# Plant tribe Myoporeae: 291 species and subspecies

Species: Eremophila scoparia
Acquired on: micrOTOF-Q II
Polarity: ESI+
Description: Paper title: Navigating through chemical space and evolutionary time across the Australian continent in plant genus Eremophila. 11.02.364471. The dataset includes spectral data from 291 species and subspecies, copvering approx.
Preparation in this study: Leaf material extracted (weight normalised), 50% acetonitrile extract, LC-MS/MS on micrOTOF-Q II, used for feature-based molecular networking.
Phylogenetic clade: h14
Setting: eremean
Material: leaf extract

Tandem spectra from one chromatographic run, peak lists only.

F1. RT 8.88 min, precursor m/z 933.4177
243.106 / 4%; 311.160 / 8%; 312.158 / 3%; 329.173 / 6%; 329.220 / 3%; 371.181 / 10%;
372.186 / 3%; 375.140 / 4%; 389.194 / 21%; 390.202 / 5%; 431.205 / 79%; 432.210 / 19%;
433.224 / 2%; 449.215 / 100%; 449.373 / 5%; 450.219 / 28%; 451.232 / 3%

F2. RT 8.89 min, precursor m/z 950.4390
329.177 / 4%; 371.186 / 3%; 389.193 / 9%; 431.203 / 34%; 432.216 / 8%; 432.290 / 3%;
449.215 / 37%; 450.218 / 14%; 450.343 / 3%; 451.179 / 5%; 451.228 / 3%; 467.239 / 3%;
468.242 / 3%; 484.253 / 100%; 485.250 / 32%; 486.247 / 6%; 606.985 / 4%

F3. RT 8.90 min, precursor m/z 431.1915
159.079 / 13%; 185.092 / 10%; 187.076 / 10%; 197.096 / 11%; 203.072 / 10%; 211.116 / 13%;
225.095 / 9%; 225.127 / 17%; 227.110 / 13%; 229.084 / 10%; 239.140 / 11%; 241.085 / 19%;
243.099 / 9%; 255.103 / 31%; 256.103 / 9%; 265.156 / 15%; 267.171 / 22%; 269.117 / 20%;
283.171 / 10%; 293.152 / 31%; 297.111 / 9%; 311.165 / 100%; 312.162 / 22%; 329.176 / 36%;
371.181 / 38%; 372.189 / 17%; 389.201 / 24%; 390.198 / 9%

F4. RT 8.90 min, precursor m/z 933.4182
243.096 / 3%; 311.158 / 13%; 312.167 / 3%; 329.177 / 5%; 371.186 / 7%; 389.197 / 17%;
390.200 / 3%; 413.200 / 3%; 431.207 / 68%; 432.211 / 15%; 433.227 / 2%; 449.218 / 100%;
450.221 / 23%; 451.222 / 5%

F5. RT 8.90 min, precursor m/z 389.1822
95.086 / 3%; 159.082 / 5%; 197.098 / 5%; 199.111 / 10%; 203.077 / 4%; 211.115 / 3%;
213.092 / 5%; 225.089 / 7%; 225.123 / 6%; 227.070 / 9%; 231.109 / 5%; 237.101 / 4%;
241.088 / 16%; 243.101 / 100%; 244.104 / 9%; 245.108 / 4%; 255.103 / 6%; 265.163 / 3%;
273.108 / 5%; 273.144 / 4%; 279.172 / 3%; 293.147 / 5%; 297.169 / 3%; 311.162 / 34%;
312.163 / 6%; 315.127 / 4%; 316.125 / 3%; 329.177 / 7%

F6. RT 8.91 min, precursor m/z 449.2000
211.113 / 10%; 213.057 / 5%; 215.104 / 5%; 225.124 / 13%; 227.069 / 6%; 229.084 / 5%;
239.144 / 10%; 241.087 / 19%; 243.104 / 35%; 244.106 / 7%; 253.121 / 5%; 255.101 / 18%;
265.159 / 6%; 267.173 / 20%; 269.119 / 10%; 283.173 / 6%; 293.155 / 25%; 311.163 / 100%;
312.168 / 17%; 329.176 / 29%; 330.179 / 8%; 353.172 / 7%; 371.188 / 52%; 372.191 / 10%;
389.198 / 35%; 390.201 / 11%; 431.212 / 23%; 432.212 / 9%

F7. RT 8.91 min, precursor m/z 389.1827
69.071 / 8%; 159.080 / 11%; 183.105 / 7%; 185.094 / 10%; 197.092 / 15%; 199.112 / 11%;
200.083 / 6%; 209.101 / 9%; 211.121 / 6%; 215.067 / 7%; 225.093 / 12%; 226.085 / 7%;
227.074 / 9%; 229.077 / 6%; 237.089 / 13%; 241.088 / 19%; 242.097 / 7%; 243.101 / 100%;
244.105 / 20%; 255.104 / 23%; 256.106 / 7%; 265.160 / 8%; 269.120 / 7%; 273.112 / 11%;
294.153 / 6%; 311.166 / 47%; 312.171 / 16%; 329.177 / 17%

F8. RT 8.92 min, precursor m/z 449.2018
95.084 / 7%; 159.080 / 8%; 211.113 / 13%; 225.123 / 15%; 227.107 / 8%; 239.138 / 8%;
241.087 / 17%; 243.100 / 48%; 244.103 / 10%; 253.125 / 8%; 255.103 / 22%; 256.107 / 7%;
257.117 / 7%; 265.158 / 11%; 267.172 / 18%; 269.113 / 28%; 283.168 / 7%; 293.156 / 27%;
294.156 / 9%; 311.164 / 100%; 312.168 / 35%; 329.175 / 35%; 330.180 / 7%; 371.185 / 79%;
372.190 / 17%; 389.196 / 56%; 390.202 / 10%; 431.207 / 30%

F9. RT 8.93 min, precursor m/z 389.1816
69.069 / 12%; 109.099 / 11%; 159.083 / 13%; 171.080 / 8%; 177.050 / 9%; 179.092 / 7%;
183.079 / 8%; 185.092 / 10%; 197.101 / 10%; 199.111 / 10%; 209.110 / 9%; 211.112 / 19%;
215.071 / 11%; 225.093 / 12%; 227.096 / 11%; 237.089 / 11%; 241.086 / 25%; 243.102 / 100%;
243.197 / 10%; 244.107 / 27%; 255.100 / 46%; 256.107 / 11%; 269.121 / 9%; 273.117 / 11%;
293.183 / 8%; 311.162 / 52%; 315.119 / 11%; 329.168 / 29%

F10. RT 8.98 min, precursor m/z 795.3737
123.113 / 4%; 227.081 / 5%; 255.104 / 40%; 256.099 / 9%; 273.111 / 18%; 311.161 / 14%;
329.170 / 17%; 333.136 / 100%; 334.139 / 14%; 371.177 / 10%; 387.195 / 4%; 389.193 / 24%;
389.269 / 6%; 390.191 / 6%; 433.149 / 4%

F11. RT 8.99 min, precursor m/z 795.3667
195.067 / 5%; 255.097 / 52%; 255.274 / 5%; 256.106 / 4%; 311.173 / 7%; 329.169 / 7%;
329.208 / 6%; 333.131 / 100%; 334.142 / 20%; 335.136 / 5%; 371.183 / 15%; 372.195 / 4%;
389.201 / 25%; 390.196 / 7%; 449.230 / 4%; 459.154 / 6%; 675.316 / 4%

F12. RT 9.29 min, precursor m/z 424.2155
109.106 / 6%; 201.050 / 6%; 203.062 / 6%; 211.091 / 7%; 223.112 / 7%; 225.118 / 9%;
241.112 / 8%; 243.100 / 20%; 247.098 / 8%; 251.101 / 8%; 255.103 / 19%; 259.125 / 9%;
265.158 / 6%; 269.119 / 24%; 287.127 / 8%; 293.153 / 11%; 311.162 / 32%; 312.170 / 9%;
329.175 / 40%; 330.172 / 19%; 347.177 / 12%; 353.181 / 7%; 371.182 / 6%; 389.195 / 100%;
390.194 / 25%; 390.287 / 6%; 407.206 / 89%; 408.208 / 44%

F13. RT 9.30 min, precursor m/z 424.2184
197.103 / 7%; 225.135 / 13%; 229.085 / 10%; 239.160 / 6%; 241.087 / 15%; 242.124 / 5%;
243.097 / 8%; 255.098 / 10%; 259.096 / 7%; 267.162 / 6%; 269.120 / 29%; 270.125 / 6%;
283.175 / 9%; 285.176 / 6%; 293.160 / 15%; 311.167 / 25%; 311.279 / 5%; 312.170 / 13%;
329.174 / 73%; 330.171 / 22%; 347.181 / 14%; 348.184 / 10%; 371.196 / 8%; 389.198 / 100%;
390.205 / 31%; 407.206 / 93%; 408.213 / 30%; 409.229 / 8%

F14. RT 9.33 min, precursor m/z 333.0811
99.041 / 7%; 145.036 / 9%; 150.067 / 10%; 159.080 / 10%; 162.115 / 7%; 168.005 / 15%;
169.099 / 6%; 171.084 / 6%; 175.156 / 5%; 177.054 / 27%; 182.023 / 6%; 183.029 / 100%;
184.032 / 13%; 185.094 / 7%; 197.045 / 33%; 201.056 / 6%; 209.048 / 6%; 211.115 / 14%;
213.086 / 6%; 217.122 / 6%; 228.111 / 5%; 239.102 / 10%; 255.100 / 8%; 257.123 / 7%;
259.132 / 7%; 297.301 / 6%

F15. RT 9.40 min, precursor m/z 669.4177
95.085 / 11%; 109.103 / 7%; 147.101 / 8%; 171.080 / 7%; 173.092 / 23%; 197.095 / 6%;
211.108 / 7%; 213.132 / 18%; 225.122 / 16%; 243.133 / 14%; 261.148 / 65%; 262.159 / 9%;
269.201 / 10%; 279.175 / 7%; 281.185 / 41%; 299.205 / 76%; 300.209 / 11%; 317.210 / 100%;
318.214 / 31%; 399.235 / 9%; 469.262 / 11%; 523.308 / 8%; 579.363 / 9%; 598.390 / 9%;
598.456 / 7%; 615.398 / 17%; 615.507 / 7%; 616.401 / 11%

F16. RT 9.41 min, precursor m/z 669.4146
95.086 / 10%; 160.127 / 6%; 173.097 / 9%; 173.128 / 8%; 187.114 / 6%; 213.129 / 17%;
225.126 / 14%; 226.129 / 6%; 243.143 / 6%; 247.134 / 6%; 261.147 / 52%; 262.150 / 8%;
281.189 / 28%; 281.230 / 14%; 282.191 / 10%; 299.203 / 49%; 300.209 / 24%; 317.209 / 100%;
318.214 / 26%; 331.189 / 7%; 579.402 / 8%; 580.387 / 7%; 597.389 / 17%; 597.508 / 6%;
598.394 / 10%; 615.391 / 19%; 616.398 / 9%; 633.406 / 6%

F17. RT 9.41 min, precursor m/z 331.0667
145.069 / 10%; 159.082 / 17%; 173.089 / 14%; 183.111 / 10%; 186.174 / 10%; 187.080 / 11%;
191.099 / 13%; 195.091 / 16%; 197.110 / 10%; 202.064 / 11%; 203.066 / 14%; 209.081 / 11%;
213.095 / 20%; 214.087 / 11%; 217.051 / 10%; 223.139 / 10%; 227.108 / 31%; 229.120 / 100%;
230.052 / 10%; 241.125 / 15%; 245.118 / 36%; 255.027 / 11%; 270.051 / 17%; 287.051 / 17%;
297.191 / 13%; 315.051 / 65%; 315.196 / 30%; 316.053 / 44%

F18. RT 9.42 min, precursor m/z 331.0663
117.071 / 9%; 135.125 / 7%; 145.062 / 16%; 159.080 / 20%; 185.061 / 7%; 187.078 / 12%;
189.090 / 8%; 199.108 / 7%; 209.114 / 10%; 213.092 / 10%; 215.108 / 9%; 217.122 / 11%;
223.110 / 12%; 227.109 / 22%; 229.121 / 55%; 231.093 / 8%; 241.126 / 10%; 245.122 / 27%;
255.169 / 7%; 270.053 / 33%; 286.042 / 9%; 287.055 / 12%; 287.097 / 9%; 297.189 / 13%;
315.051 / 100%; 315.190 / 20%; 316.061 / 54%; 317.054 / 13%

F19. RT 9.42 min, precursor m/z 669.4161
95.084 / 7%; 171.087 / 7%; 173.095 / 17%; 211.116 / 7%; 213.128 / 18%; 214.129 / 6%;
225.127 / 12%; 229.130 / 7%; 243.139 / 20%; 261.148 / 56%; 262.149 / 11%; 281.192 / 23%;
282.198 / 8%; 297.223 / 6%; 299.198 / 52%; 300.196 / 13%; 300.247 / 8%; 317.210 / 100%;
317.364 / 7%; 318.215 / 29%; 471.307 / 12%; 579.379 / 11%; 597.382 / 7%; 598.407 / 7%;
615.392 / 19%; 615.476 / 7%; 616.406 / 13%; 633.423 / 6%

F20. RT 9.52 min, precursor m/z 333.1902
171.080 / 5%; 181.098 / 10%; 187.080 / 9%; 195.079 / 6%; 209.094 / 7%; 211.113 / 5%;
213.091 / 12%; 215.105 / 8%; 227.108 / 23%; 228.107 / 7%; 229.122 / 100%; 230.126 / 15%;
233.109 / 5%; 241.121 / 8%; 243.097 / 5%; 245.116 / 45%; 246.117 / 9%; 259.125 / 5%;
270.048 / 8%; 271.051 / 5%; 287.058 / 5%; 297.186 / 17%; 298.187 / 5%; 315.050 / 26%;
315.193 / 21%; 316.053 / 29%; 317.062 / 8%; 331.082 / 80%

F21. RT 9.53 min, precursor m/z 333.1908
143.087 / 5%; 191.105 / 6%; 195.084 / 9%; 197.101 / 7%; 199.104 / 5%; 209.094 / 8%;
211.115 / 7%; 213.093 / 13%; 215.105 / 8%; 223.112 / 5%; 227.109 / 32%; 228.109 / 8%;
229.121 / 100%; 230.125 / 16%; 241.123 / 11%; 245.119 / 43%; 246.127 / 8%; 251.182 / 4%;
270.053 / 6%; 271.051 / 5%; 287.058 / 5%; 297.184 / 23%; 298.188 / 5%; 315.050 / 21%;
315.195 / 25%; 316.058 / 14%; 317.061 / 6%; 331.083 / 48%

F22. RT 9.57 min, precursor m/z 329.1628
69.068 / 35%; 145.065 / 22%; 159.089 / 32%; 171.081 / 16%; 173.102 / 17%; 174.115 / 14%;
185.060 / 15%; 187.073 / 17%; 189.056 / 19%; 191.073 / 19%; 196.086 / 19%; 199.098 / 14%;
203.069 / 31%; 213.125 / 15%; 217.084 / 22%; 227.069 / 17%; 231.103 / 17%; 237.089 / 18%;
243.095 / 21%; 243.131 / 20%; 269.115 / 26%; 270.048 / 64%; 287.077 / 14%; 298.044 / 100%;
315.051 / 79%; 316.056 / 99%; 317.067 / 16%; 329.164 / 20%

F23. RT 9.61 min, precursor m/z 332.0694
159.079 / 4%; 187.074 / 7%; 205.085 / 3%; 242.059 / 3%; 270.052 / 44%; 271.053 / 6%;
287.047 / 3%; 298.046 / 100%; 299.052 / 13%; 300.055 / 3%; 301.040 / 2%; 313.179 / 14%;
314.185 / 4%; 315.046 / 3%; 316.058 / 68%; 317.060 / 11%; 318.063 / 2%

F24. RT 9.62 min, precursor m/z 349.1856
69.069 / 7%; 145.065 / 13%; 159.081 / 40%; 171.083 / 8%; 173.093 / 7%; 185.097 / 15%;
187.074 / 15%; 189.052 / 9%; 191.068 / 10%; 197.099 / 13%; 203.072 / 22%; 205.086 / 20%;
211.108 / 15%; 217.084 / 10%; 225.127 / 40%; 226.129 / 7%; 229.086 / 11%; 239.105 / 13%;
243.135 / 23%; 257.124 / 15%; 267.175 / 9%; 268.175 / 6%; 295.176 / 21%; 296.170 / 8%;
313.177 / 91%; 314.183 / 30%; 331.189 / 100%; 332.197 / 21%

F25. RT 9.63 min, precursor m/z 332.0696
159.079 / 3%; 187.077 / 4%; 205.086 / 3%; 270.052 / 45%; 271.055 / 8%; 287.054 / 2%;
298.047 / 100%; 299.050 / 19%; 300.049 / 3%; 301.034 / 2%; 313.179 / 14%; 314.180 / 2%;
315.050 / 3%; 316.057 / 72%; 317.060 / 13%

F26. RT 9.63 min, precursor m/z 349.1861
145.065 / 7%; 157.063 / 8%; 159.081 / 25%; 171.080 / 10%; 173.094 / 8%; 185.057 / 8%;
185.094 / 12%; 187.076 / 10%; 197.098 / 12%; 203.069 / 19%; 205.086 / 13%; 211.110 / 12%;
215.069 / 8%; 225.089 / 12%; 225.127 / 43%; 229.086 / 9%; 239.105 / 13%; 241.127 / 9%;
243.103 / 16%; 243.133 / 11%; 253.125 / 10%; 267.173 / 12%; 295.171 / 24%; 296.169 / 8%;
313.178 / 75%; 314.181 / 18%; 331.190 / 100%; 332.192 / 23%

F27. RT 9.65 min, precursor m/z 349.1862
95.082 / 8%; 145.066 / 10%; 157.062 / 7%; 159.080 / 35%; 171.079 / 10%; 173.097 / 8%;
185.063 / 7%; 185.094 / 10%; 187.072 / 10%; 197.093 / 8%; 199.110 / 8%; 201.062 / 9%;
203.069 / 19%; 205.088 / 16%; 211.111 / 8%; 225.127 / 45%; 227.104 / 7%; 229.090 / 9%;
239.107 / 12%; 243.138 / 16%; 257.119 / 10%; 267.174 / 14%; 295.169 / 28%; 296.169 / 10%;
313.179 / 92%; 314.183 / 15%; 331.191 / 100%; 332.194 / 26%

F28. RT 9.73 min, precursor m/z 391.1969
171.081 / 9%; 173.095 / 7%; 175.075 / 9%; 199.116 / 10%; 205.086 / 6%; 213.125 / 32%;
213.226 / 6%; 215.083 / 6%; 225.134 / 9%; 227.142 / 13%; 231.106 / 6%; 241.149 / 6%;
243.153 / 8%; 245.130 / 6%; 255.141 / 7%; 257.125 / 17%; 267.166 / 6%; 269.190 / 54%;
270.124 / 6%; 270.195 / 16%; 271.131 / 9%; 295.163 / 13%; 313.180 / 100%; 314.185 / 25%;
331.191 / 37%; 331.244 / 12%; 332.192 / 9%; 373.204 / 12%

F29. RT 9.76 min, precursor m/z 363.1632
183.082 / 19%; 199.081 / 16%; 201.090 / 10%; 209.104 / 7%; 211.078 / 9%; 214.061 / 10%;
215.065 / 16%; 217.087 / 19%; 218.093 / 19%; 225.089 / 9%; 227.111 / 6%; 229.085 / 81%;
230.093 / 42%; 231.100 / 11%; 236.020 / 7%; 247.052 / 6%; 247.093 / 27%; 248.103 / 100%;
249.109 / 10%; 258.125 / 9%; 268.122 / 8%; 305.265 / 7%; 311.171 / 25%; 313.139 / 16%;
329.179 / 24%; 330.179 / 8%; 347.076 / 7%; 361.088 / 10%

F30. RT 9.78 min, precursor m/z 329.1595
270.052 / 4%; 298.048 / 10%; 316.058 / 100%; 317.061 / 8%

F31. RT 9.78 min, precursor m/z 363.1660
95.085 / 10%; 177.054 / 8%; 183.080 / 28%; 199.073 / 13%; 199.107 / 8%; 201.085 / 20%;
211.073 / 12%; 211.104 / 9%; 215.069 / 14%; 217.083 / 16%; 218.090 / 10%; 229.087 / 100%;
230.093 / 54%; 239.102 / 8%; 247.100 / 35%; 248.101 / 98%; 249.107 / 17%; 255.108 / 14%;
301.141 / 8%; 303.110 / 8%; 311.164 / 33%; 312.165 / 8%; 313.140 / 20%; 313.189 / 17%;
314.186 / 8%; 329.180 / 26%; 330.102 / 11%; 331.202 / 9%

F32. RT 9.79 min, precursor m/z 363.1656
183.082 / 15%; 190.071 / 8%; 191.068 / 6%; 199.076 / 19%; 201.054 / 6%; 201.088 / 10%;
211.075 / 15%; 212.085 / 6%; 214.061 / 6%; 215.068 / 12%; 217.090 / 10%; 229.085 / 93%;
230.093 / 43%; 231.102 / 5%; 243.102 / 8%; 247.097 / 28%; 248.103 / 100%; 249.112 / 18%;
255.101 / 7%; 256.096 / 6%; 273.109 / 6%; 311.161 / 28%; 312.162 / 9%; 313.153 / 28%;
314.152 / 5%; 329.175 / 26%; 330.180 / 5%; 361.090 / 11%

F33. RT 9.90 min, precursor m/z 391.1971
157.063 / 10%; 159.093 / 10%; 169.067 / 9%; 169.095 / 9%; 173.128 / 11%; 183.087 / 10%;
185.095 / 10%; 187.109 / 10%; 197.096 / 33%; 203.069 / 9%; 211.110 / 14%; 213.128 / 14%;
225.127 / 100%; 226.137 / 37%; 239.187 / 16%; 241.119 / 10%; 267.173 / 86%; 268.177 / 25%;
277.159 / 15%; 285.189 / 20%; 295.174 / 35%; 296.173 / 11%; 313.180 / 27%; 327.200 / 12%;
331.196 / 9%; 355.197 / 11%; 373.198 / 56%; 374.197 / 13%

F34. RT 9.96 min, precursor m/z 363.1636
95.085 / 28%; 190.060 / 10%; 199.109 / 11%; 203.066 / 11%; 211.109 / 14%; 217.085 / 11%;
218.096 / 10%; 227.100 / 9%; 229.084 / 28%; 229.120 / 18%; 230.091 / 54%; 231.101 / 12%;
243.100 / 23%; 245.113 / 12%; 246.123 / 10%; 247.090 / 20%; 248.103 / 100%; 249.109 / 20%;
255.099 / 14%; 258.138 / 10%; 261.105 / 12%; 269.115 / 10%; 273.111 / 83%; 274.115 / 12%;
287.124 / 15%; 291.121 / 10%; 329.168 / 14%; 346.064 / 13%

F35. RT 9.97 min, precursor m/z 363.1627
181.102 / 9%; 199.113 / 17%; 201.089 / 10%; 211.075 / 8%; 215.076 / 8%; 217.083 / 14%;
218.095 / 12%; 227.101 / 23%; 229.088 / 43%; 230.093 / 42%; 231.100 / 20%; 243.099 / 14%;
245.116 / 17%; 246.124 / 8%; 247.094 / 28%; 248.104 / 100%; 249.104 / 17%; 249.142 / 8%;
261.110 / 14%; 263.140 / 8%; 273.110 / 77%; 274.133 / 9%; 287.123 / 10%; 293.156 / 9%;
295.176 / 9%; 311.160 / 16%; 329.181 / 9%; 346.075 / 9%

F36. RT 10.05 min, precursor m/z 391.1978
95.084 / 9%; 109.102 / 12%; 159.079 / 10%; 161.095 / 8%; 175.074 / 9%; 185.093 / 11%;
187.076 / 12%; 191.074 / 14%; 199.110 / 14%; 203.072 / 10%; 205.089 / 14%; 213.128 / 35%;
217.087 / 10%; 225.131 / 9%; 227.144 / 7%; 241.113 / 10%; 243.101 / 9%; 245.115 / 8%;
255.135 / 16%; 257.119 / 17%; 269.188 / 41%; 270.190 / 16%; 271.136 / 19%; 311.167 / 18%;
313.179 / 100%; 314.181 / 22%; 331.186 / 35%; 373.205 / 11%

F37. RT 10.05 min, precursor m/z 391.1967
159.080 / 14%; 171.085 / 7%; 175.076 / 17%; 185.095 / 9%; 187.074 / 13%; 187.134 / 7%;
189.090 / 14%; 191.071 / 18%; 199.110 / 12%; 201.061 / 11%; 203.067 / 7%; 213.126 / 45%;
214.129 / 7%; 227.137 / 9%; 255.134 / 12%; 257.115 / 16%; 269.191 / 72%; 270.191 / 11%;
271.133 / 13%; 293.159 / 11%; 295.171 / 13%; 311.165 / 7%; 312.163 / 11%; 313.178 / 100%;
314.181 / 26%; 331.188 / 30%; 332.192 / 8%; 373.197 / 21%

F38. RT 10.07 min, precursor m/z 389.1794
95.087 / 13%; 109.102 / 11%; 159.087 / 11%; 175.073 / 9%; 187.076 / 15%; 189.057 / 10%;
191.068 / 23%; 199.111 / 12%; 201.057 / 13%; 203.071 / 13%; 213.128 / 33%; 215.072 / 12%;
229.107 / 14%; 241.087 / 15%; 243.105 / 11%; 255.108 / 20%; 255.141 / 21%; 257.114 / 12%;
263.157 / 11%; 267.170 / 17%; 269.188 / 57%; 293.156 / 14%; 295.174 / 16%; 311.164 / 46%;
313.180 / 100%; 331.186 / 41%; 372.186 / 10%; 373.205 / 16%

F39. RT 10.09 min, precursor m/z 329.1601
69.069 / 8%; 95.086 / 6%; 123.119 / 10%; 145.063 / 27%; 157.065 / 9%; 159.081 / 14%;
171.076 / 10%; 177.053 / 11%; 185.100 / 10%; 189.054 / 12%; 199.114 / 10%; 201.054 / 20%;
203.069 / 10%; 211.116 / 7%; 213.130 / 9%; 215.074 / 10%; 217.086 / 8%; 225.127 / 10%;
227.110 / 8%; 229.084 / 7%; 243.095 / 15%; 257.124 / 7%; 270.053 / 19%; 298.047 / 41%;
313.176 / 10%; 315.053 / 10%; 316.056 / 100%; 317.058 / 16%

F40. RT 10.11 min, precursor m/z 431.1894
193.097 / 5%; 211.113 / 20%; 213.050 / 8%; 213.087 / 6%; 229.084 / 9%; 237.090 / 34%;
241.144 / 9%; 255.102 / 100%; 256.103 / 20%; 267.171 / 7%; 293.152 / 8%; 295.151 / 5%;
297.109 / 33%; 298.123 / 11%; 311.161 / 16%; 315.118 / 19%; 315.183 / 6%; 353.178 / 7%;
357.131 / 63%; 358.117 / 6%; 358.157 / 10%; 375.148 / 8%

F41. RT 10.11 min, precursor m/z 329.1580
123.117 / 10%; 145.067 / 10%; 157.062 / 8%; 159.076 / 16%; 171.080 / 8%; 177.051 / 6%;
183.082 / 9%; 185.092 / 6%; 187.077 / 7%; 189.056 / 11%; 199.106 / 11%; 201.055 / 11%;
203.071 / 9%; 209.120 / 9%; 211.108 / 7%; 215.073 / 15%; 225.116 / 10%; 229.083 / 11%;
253.127 / 7%; 255.103 / 8%; 257.120 / 9%; 267.176 / 10%; 269.119 / 10%; 270.052 / 19%;
298.049 / 42%; 301.050 / 7%; 316.057 / 100%; 317.065 / 14%

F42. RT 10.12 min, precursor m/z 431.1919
109.105 / 4%; 191.109 / 5%; 201.055 / 8%; 209.094 / 5%; 211.112 / 8%; 213.050 / 4%;
229.075 / 4%; 237.091 / 18%; 238.098 / 7%; 239.128 / 4%; 241.082 / 6%; 251.104 / 4%;
255.102 / 100%; 256.107 / 20%; 265.158 / 4%; 268.161 / 4%; 293.148 / 13%; 297.112 / 18%;
298.118 / 6%; 311.160 / 15%; 315.134 / 8%; 317.176 / 4%; 357.133 / 36%; 358.136 / 11%;
358.203 / 4%; 371.161 / 4%; 376.133 / 5%; 413.203 / 5%

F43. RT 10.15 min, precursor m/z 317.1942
158.070 / 6%; 171.081 / 7%; 195.083 / 5%; 197.094 / 15%; 209.095 / 5%; 211.110 / 28%;
213.129 / 100%; 214.127 / 13%; 225.125 / 6%; 225.153 / 9%; 229.153 / 4%; 242.082 / 6%

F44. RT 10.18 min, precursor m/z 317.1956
161.108 / 4%; 171.080 / 17%; 197.091 / 20%; 199.122 / 5%; 201.127 / 4%; 211.109 / 26%;
213.128 / 100%; 214.128 / 23%; 215.107 / 4%; 225.125 / 6%; 225.165 / 6%; 229.132 / 10%;
255.128 / 4%; 257.105 / 4%; 299.190 / 7%; 301.094 / 4%; 302.044 / 7%

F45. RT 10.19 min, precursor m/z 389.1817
181.104 / 5%; 193.104 / 5%; 201.048 / 6%; 209.093 / 9%; 211.115 / 12%; 212.122 / 6%;
225.097 / 5%; 225.123 / 7%; 227.062 / 9%; 235.104 / 5%; 237.094 / 16%; 241.085 / 9%;
243.101 / 5%; 251.104 / 6%; 255.100 / 100%; 255.196 / 5%; 256.108 / 13%; 257.120 / 4%;
265.157 / 5%; 273.109 / 34%; 274.113 / 14%; 293.160 / 9%; 309.150 / 5%; 311.172 / 13%;
315.124 / 60%; 316.122 / 14%; 329.170 / 5%; 371.184 / 6%

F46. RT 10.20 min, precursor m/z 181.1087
67.054 / 17%; 69.034 / 7%; 69.070 / 19%; 77.036 / 17%; 79.053 / 49%; 81.071 / 31%;
91.055 / 43%; 93.070 / 87%; 95.086 / 38%; 97.066 / 6%; 105.069 / 40%; 106.087 / 7%;
107.086 / 100%; 108.087 / 13%; 111.047 / 13%; 111.079 / 8%; 117.068 / 6%; 119.083 / 21%;
120.092 / 11%; 121.065 / 21%; 121.101 / 34%; 122.105 / 9%; 123.087 / 8%; 135.118 / 47%;
136.116 / 10%; 139.077 / 12%; 145.101 / 26%; 163.113 / 17%

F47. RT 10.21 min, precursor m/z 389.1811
165.065 / 3%; 169.071 / 4%; 196.085 / 4%; 209.098 / 6%; 211.112 / 13%; 212.112 / 5%;
213.051 / 13%; 214.117 / 3%; 221.104 / 3%; 227.071 / 7%; 228.069 / 3%; 237.093 / 15%;
238.095 / 3%; 241.083 / 4%; 243.101 / 3%; 255.100 / 100%; 256.105 / 12%; 257.111 / 4%;
265.149 / 7%; 273.113 / 35%; 274.119 / 8%; 283.158 / 3%; 293.146 / 7%; 311.160 / 11%;
315.122 / 65%; 316.129 / 13%; 333.127 / 8%; 371.187 / 7%

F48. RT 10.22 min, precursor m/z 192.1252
65.049 / 7%; 67.065 / 4%; 72.047 / 10%; 91.054 / 37%; 92.060 / 4%; 100.074 / 8%;
109.062 / 5%; 109.088 / 4%; 119.049 / 100%; 120.056 / 7%

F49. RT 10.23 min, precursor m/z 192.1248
65.046 / 2%; 72.043 / 8%; 91.054 / 40%; 92.060 / 4%; 100.074 / 4%; 105.064 / 2%;
109.063 / 8%; 119.050 / 100%; 120.053 / 11%

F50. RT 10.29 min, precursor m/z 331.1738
145.062 / 14%; 159.081 / 19%; 173.093 / 13%; 185.101 / 19%; 199.102 / 13%; 201.055 / 13%;
201.130 / 13%; 203.095 / 20%; 211.068 / 15%; 211.123 / 14%; 213.123 / 23%; 217.080 / 13%;
227.108 / 20%; 239.113 / 22%; 255.125 / 20%; 257.120 / 26%; 259.136 / 14%; 269.189 / 15%;
270.057 / 38%; 271.075 / 15%; 271.136 / 20%; 295.172 / 17%; 298.045 / 55%; 300.049 / 23%;
313.173 / 14%; 315.046 / 16%; 316.057 / 100%; 317.063 / 20%

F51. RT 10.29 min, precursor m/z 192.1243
65.037 / 4%; 72.047 / 9%; 78.044 / 2%; 91.053 / 50%; 92.058 / 2%; 100.075 / 3%;
109.066 / 6%; 118.067 / 4%; 119.051 / 100%; 120.052 / 11%
